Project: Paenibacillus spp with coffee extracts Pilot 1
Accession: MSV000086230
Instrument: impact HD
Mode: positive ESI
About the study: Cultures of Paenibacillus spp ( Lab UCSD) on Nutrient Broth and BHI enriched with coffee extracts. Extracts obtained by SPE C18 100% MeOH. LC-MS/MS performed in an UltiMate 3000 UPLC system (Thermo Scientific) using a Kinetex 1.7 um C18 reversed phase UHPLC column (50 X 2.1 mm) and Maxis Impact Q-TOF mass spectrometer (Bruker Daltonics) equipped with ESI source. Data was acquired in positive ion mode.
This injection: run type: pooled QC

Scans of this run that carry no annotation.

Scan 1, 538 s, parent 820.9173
strong (>30%): 244.1469 380.2347 389.2451 409.2581 438.2832 447.2886 496.3190 525.3444 554.3692 583.3875 612.4135 670.9487 685.4407 795.5493

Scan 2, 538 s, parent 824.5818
strong (>30%): 822.2360 822.5705 822.9050

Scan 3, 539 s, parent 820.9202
strong (>30%): 117.0567 175.1070 409.2584 438.2849 467.3019 496.3304 525.3514 554.3671 583.8885 612.4199 641.4361 685.4435 737.5039 783.0306

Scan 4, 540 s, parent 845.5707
strong (>30%): 822.2368 822.5694 822.9053 825.8204 826.0742 841.5826 841.9189 842.2538 842.5862
medium (5-30%): 685.4414 823.2419 825.5712 826.3229 842.9228

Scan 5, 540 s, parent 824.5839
strong (>30%): 822.2361 822.5715 822.9059

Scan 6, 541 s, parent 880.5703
strong (>30%): 822.2350 822.5704 822.9059 823.2379
medium (5-30%): 823.5746 823.9064 825.8295 826.0728 836.8281 840.0833 840.3314 840.5855 840.8406 856.5859

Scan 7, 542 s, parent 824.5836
strong (>30%): 822.2361 822.5707 822.9052

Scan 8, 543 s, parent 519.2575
strong (>30%): 519.2571
weak (<5%): 104.9557 123.0836 156.9592 166.9796 176.0406 184.8632 186.9700 196.9770 240.9015 371.1554 444.3779 517.3724 517.4669

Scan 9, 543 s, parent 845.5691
strong (>30%): 822.2371 822.5724 822.9059 825.8255 826.0760 841.9172 842.2519 842.5884
medium (5-30%): 823.2415 823.5735 825.5720 826.3260 841.5812 842.9227

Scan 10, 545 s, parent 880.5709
strong (>30%): 822.2359 822.5690 822.9061 823.2410
medium (5-30%): 823.5707 823.9100 826.0764 826.5743 836.8292 837.0819 840.0786 840.3339 840.5887 840.8309

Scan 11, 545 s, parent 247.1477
strong (>30%): 124.0542
medium (5-30%): 107.0238 125.0577 148.0571 165.0852 166.9770
weak (<5%): 83.0225

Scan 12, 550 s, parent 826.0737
strong (>30%): 822.2353 822.5704 822.9045 823.2388 826.0746
medium (5-30%): 823.5721 823.9061
weak (<5%): 811.5608
